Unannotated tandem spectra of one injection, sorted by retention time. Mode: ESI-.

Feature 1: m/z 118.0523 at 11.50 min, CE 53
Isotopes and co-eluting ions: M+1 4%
m/e	abundance [%]
118.0523	32
91.9921	14
74.0251	100
72.0092	43

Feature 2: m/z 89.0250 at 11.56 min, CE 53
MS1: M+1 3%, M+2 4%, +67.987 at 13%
m/e	abundance [%]
89.0251	100
87.0094	4
74.9066	2
71.0140	3

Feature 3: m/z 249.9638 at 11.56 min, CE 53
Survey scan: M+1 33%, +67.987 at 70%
m/e	abundance [%]
113.9908	79
112.9878	100
111.1276	46
95.9102	51
91.9895	71

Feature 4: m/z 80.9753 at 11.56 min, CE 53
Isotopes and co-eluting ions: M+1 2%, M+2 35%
m/e	abundance [%]
66.7344	95
63.7607	100

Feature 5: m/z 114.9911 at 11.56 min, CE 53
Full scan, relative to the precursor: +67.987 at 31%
m/e	abundance [%]
91.9930	100
91.9881	44
77.0928	45
55.9947	37

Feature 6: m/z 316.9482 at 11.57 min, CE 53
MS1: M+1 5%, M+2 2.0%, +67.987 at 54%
m/e	abundance [%]
113.9905	80
112.9870	100
91.9930	41
90.0443	31
71.0446	29
53.9019	33

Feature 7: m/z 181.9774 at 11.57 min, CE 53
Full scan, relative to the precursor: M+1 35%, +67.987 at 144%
m/e	abundance [%]
147.3883	36
125.3080	37
113.9905	100
83.2923	37
68.0205	28
66.3658	31
55.8081	28
54.3499	27

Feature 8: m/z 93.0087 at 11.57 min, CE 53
m/e	abundance [%]
93.0109	90
71.9862	71
65.0147	100
58.0880	58

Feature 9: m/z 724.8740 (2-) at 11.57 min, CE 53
m/e	abundance [%]
860.8438	4
724.8788	7
656.8899	8
588.9000	38
520.9106	14
452.9234	23
112.9871	100

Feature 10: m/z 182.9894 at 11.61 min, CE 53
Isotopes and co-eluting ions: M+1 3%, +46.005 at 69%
m/e	abundance [%]
112.9870	21
68.9959	100

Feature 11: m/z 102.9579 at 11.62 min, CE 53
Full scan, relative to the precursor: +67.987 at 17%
m/e	abundance [%]
91.9933	100
89.2697	60
83.8067	51
67.4947	40
65.1769	38
56.0782	40
55.7267	41

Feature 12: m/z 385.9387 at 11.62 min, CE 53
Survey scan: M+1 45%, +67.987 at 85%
m/e	abundance [%]
213.7620	32
169.3589	28
124.3107	31
113.9900	33
112.9870	100
83.6631	29

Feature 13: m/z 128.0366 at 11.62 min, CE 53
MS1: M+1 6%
m/e	abundance [%]
128.0370	100
107.2614	21
91.9937	51
91.9874	31
79.3096	20
63.3988	15
59.6042	14
53.6845	14

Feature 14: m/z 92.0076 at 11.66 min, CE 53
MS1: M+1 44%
m/e	abundance [%]
55.0103	100

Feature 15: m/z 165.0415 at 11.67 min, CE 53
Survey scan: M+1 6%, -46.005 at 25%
m/e	abundance [%]
165.0429	70
100.9799	50
91.9913	100
89.0335	59
88.0606	61
75.0962	59

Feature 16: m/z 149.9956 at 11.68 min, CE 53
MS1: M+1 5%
m/e	abundance [%]
126.6155	32
102.6835	31
91.9887	100
76.8217	23
69.8341	25
59.0993	22
58.6468	21

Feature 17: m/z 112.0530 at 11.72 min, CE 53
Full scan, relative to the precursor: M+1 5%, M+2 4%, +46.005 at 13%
m/e	abundance [%]
112.0531	100
91.9923	14
81.0460	3
77.7581	3
63.2514	3
50.8057	3

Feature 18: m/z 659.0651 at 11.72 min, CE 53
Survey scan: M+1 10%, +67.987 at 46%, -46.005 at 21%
m/e	abundance [%]
493.0174	17
446.3224	14
336.8571	12
316.9492	18
112.9871	100
91.9915	40
85.0544	12

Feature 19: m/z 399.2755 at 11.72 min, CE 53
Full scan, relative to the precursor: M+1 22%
m/e	abundance [%]
279.3485	48
131.9991	46
91.9920	100
72.0274	43
53.9792	36

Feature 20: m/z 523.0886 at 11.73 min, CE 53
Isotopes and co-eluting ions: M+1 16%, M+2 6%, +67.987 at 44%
m/e	abundance [%]
302.0597	40
208.0661	35
112.9871	100
110.9927	34
91.9934	37
91.9885	65

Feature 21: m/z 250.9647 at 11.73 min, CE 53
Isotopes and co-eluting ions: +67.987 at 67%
m/e	abundance [%]
165.6057	69
91.9916	100
62.6775	51
58.7687	54
57.0357	50
54.1233	46
52.7229	61

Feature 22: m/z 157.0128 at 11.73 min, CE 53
m/e	abundance [%]
141.2631	19
120.1645	19
98.7674	16
94.3502	17
91.9928	27
89.0250	100
59.1774	15

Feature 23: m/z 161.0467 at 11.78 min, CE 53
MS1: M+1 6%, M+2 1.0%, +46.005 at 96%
m/e	abundance [%]
114.7138	58
99.3639	56
91.9912	100
66.3153	49
64.8555	55
56.1418	52

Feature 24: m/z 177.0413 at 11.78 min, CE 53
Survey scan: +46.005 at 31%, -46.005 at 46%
m/e	abundance [%]
149.7722	64
91.9919	100
91.2734	60
75.4296	65
73.7623	62
73.2831	76
54.8500	62
50.0610	55

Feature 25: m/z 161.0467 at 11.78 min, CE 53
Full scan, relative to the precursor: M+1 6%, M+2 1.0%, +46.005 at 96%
m/e	abundance [%]
138.5453	96
120.6462	80
91.9887	100
69.0650	81
59.4556	70
55.0400	82

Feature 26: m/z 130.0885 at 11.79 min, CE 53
m/e	abundance [%]
130.0889	24
113.3139	12
94.1868	12
88.0411	20
81.3105	11
61.9883	100
54.3154	11

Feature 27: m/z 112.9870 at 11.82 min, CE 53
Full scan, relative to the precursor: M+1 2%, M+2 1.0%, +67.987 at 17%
m/e	abundance [%]
112.9868	30
91.9931	39
84.9913	43
68.9958	100

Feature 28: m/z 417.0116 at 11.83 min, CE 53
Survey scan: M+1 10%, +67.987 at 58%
m/e	abundance [%]
358.1639	12
355.2052	11
349.0222	12
208.1656	11
188.1041	11
187.8910	12
170.8389	11
170.2184	11
167.0449	18
145.0633	100
128.0369	11
127.0529	33
122.9630	10
112.9868	19
91.9909	18
60.9641	9

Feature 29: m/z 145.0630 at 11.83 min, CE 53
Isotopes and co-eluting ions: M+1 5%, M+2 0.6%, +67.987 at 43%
m/e	abundance [%]
128.0564	84
123.0019	36
102.0572	78
91.9928	100
55.9844	34

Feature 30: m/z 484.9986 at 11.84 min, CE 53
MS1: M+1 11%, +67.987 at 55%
m/e	abundance [%]
423.4663	21
370.0576	23
145.0632	100
127.0528	37
112.9877	22
91.9890	26
84.0462	24
72.9062	21

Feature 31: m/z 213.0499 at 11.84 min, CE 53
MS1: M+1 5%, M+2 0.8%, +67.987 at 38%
m/e	abundance [%]
208.8329	45
146.0668	100
91.9912	67
79.9577	56
70.9659	35

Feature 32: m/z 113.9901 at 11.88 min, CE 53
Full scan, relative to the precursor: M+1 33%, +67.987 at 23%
m/e	abundance [%]
91.9912	100
84.9217	28
60.2375	25
55.9455	21
50.2658	32

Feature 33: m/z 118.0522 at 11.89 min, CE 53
m/e	abundance [%]
118.0522	37
91.9910	31
74.0249	100
72.0092	41

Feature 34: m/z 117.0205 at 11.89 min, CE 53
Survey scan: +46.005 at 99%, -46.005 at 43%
m/e	abundance [%]
117.0209	28
91.9932	18
81.9726	15
73.0296	100
53.9795	12

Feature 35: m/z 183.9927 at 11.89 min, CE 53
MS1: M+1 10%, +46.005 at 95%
m/e	abundance [%]
167.0965	11
160.1193	11
69.9993	49
68.9957	100

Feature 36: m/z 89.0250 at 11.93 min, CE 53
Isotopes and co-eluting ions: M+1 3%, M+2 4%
m/e	abundance [%]
89.0252	100
71.3009	2
71.0141	3
69.4136	1
52.5251	1
50.6839	1

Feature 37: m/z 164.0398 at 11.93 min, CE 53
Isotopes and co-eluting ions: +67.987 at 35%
m/e	abundance [%]
155.8200	73
91.9922	81
72.0094	87
63.9623	100
61.0553	70

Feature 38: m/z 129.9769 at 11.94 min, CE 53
m/e	abundance [%]
91.9926	7
91.9875	4
88.0410	9
61.9883	100

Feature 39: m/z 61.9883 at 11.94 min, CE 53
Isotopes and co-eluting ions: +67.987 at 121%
m/e	abundance [%]
61.9883	100

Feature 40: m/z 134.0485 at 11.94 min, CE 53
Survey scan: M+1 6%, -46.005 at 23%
m/e	abundance [%]
134.0488	100
129.8409	15
107.0377	44
92.0263	27
91.9894	16
54.9792	12

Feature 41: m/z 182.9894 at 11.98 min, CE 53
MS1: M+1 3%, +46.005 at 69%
m/e	abundance [%]
112.9871	27
68.9958	100

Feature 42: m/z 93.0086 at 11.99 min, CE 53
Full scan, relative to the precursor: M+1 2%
m/e	abundance [%]
85.0140	100
65.0144	94
59.0236	93

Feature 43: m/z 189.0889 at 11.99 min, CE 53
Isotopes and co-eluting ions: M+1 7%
m/e	abundance [%]
189.0898	5
160.0066	4
145.0632	15
101.0731	8
97.0416	9
91.9908	5
84.0459	4
74.0250	13
61.9884	100

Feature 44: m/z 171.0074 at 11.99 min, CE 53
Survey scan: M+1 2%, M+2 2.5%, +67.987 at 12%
m/e	abundance [%]
78.9594	100

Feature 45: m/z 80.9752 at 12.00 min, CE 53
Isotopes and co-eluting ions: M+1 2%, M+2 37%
m/e	abundance [%]
75.4390	87
66.9779	89
66.6539	97
64.7080	100
63.2167	81
60.4839	82
56.2143	91
55.1942	75

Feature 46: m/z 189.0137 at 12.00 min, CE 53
m/e	abundance [%]
145.0630	20
104.0367	6
101.0732	11
97.0416	12
84.0462	4
74.0251	11
61.9884	100
58.0299	4

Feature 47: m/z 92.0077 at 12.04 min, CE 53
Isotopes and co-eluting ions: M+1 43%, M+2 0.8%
m/e	abundance [%]
84.2514	96
77.3931	96
72.7306	93
65.4659	90
53.9160	85
53.8306	100

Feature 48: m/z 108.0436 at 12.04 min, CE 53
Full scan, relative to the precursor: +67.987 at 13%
m/e	abundance [%]
108.0438	52
91.9934	7
77.0289	100
75.0132	55
63.9625	15
61.9883	16
58.0224	7

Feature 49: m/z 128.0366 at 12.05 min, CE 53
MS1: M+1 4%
m/e	abundance [%]
128.0367	100
95.6750	19
77.6254	17
67.4898	17
62.6253	15
62.6045	16
54.8466	18
52.8672	13

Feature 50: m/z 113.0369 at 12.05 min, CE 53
m/e	abundance [%]
68.9958	100

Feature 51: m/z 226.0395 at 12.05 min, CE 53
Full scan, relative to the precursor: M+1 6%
m/e	abundance [%]
226.0391	13
165.9495	5
154.0089	5
129.9695	6
126.8845	5
91.9912	10
80.9657	100
79.9578	13
75.0799	5

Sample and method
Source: Mus musculus
Instrument: Thermo Q Exactive Orbitrap
Preparation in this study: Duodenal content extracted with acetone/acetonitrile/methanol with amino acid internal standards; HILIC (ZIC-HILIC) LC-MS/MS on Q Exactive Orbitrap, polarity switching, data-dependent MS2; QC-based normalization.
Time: 4 h after injection
Treatment: vehicle (saline)
Material: duodenum intestinal content
Sample: treatment group: Vehicle; sample source: Intestinal content
Title: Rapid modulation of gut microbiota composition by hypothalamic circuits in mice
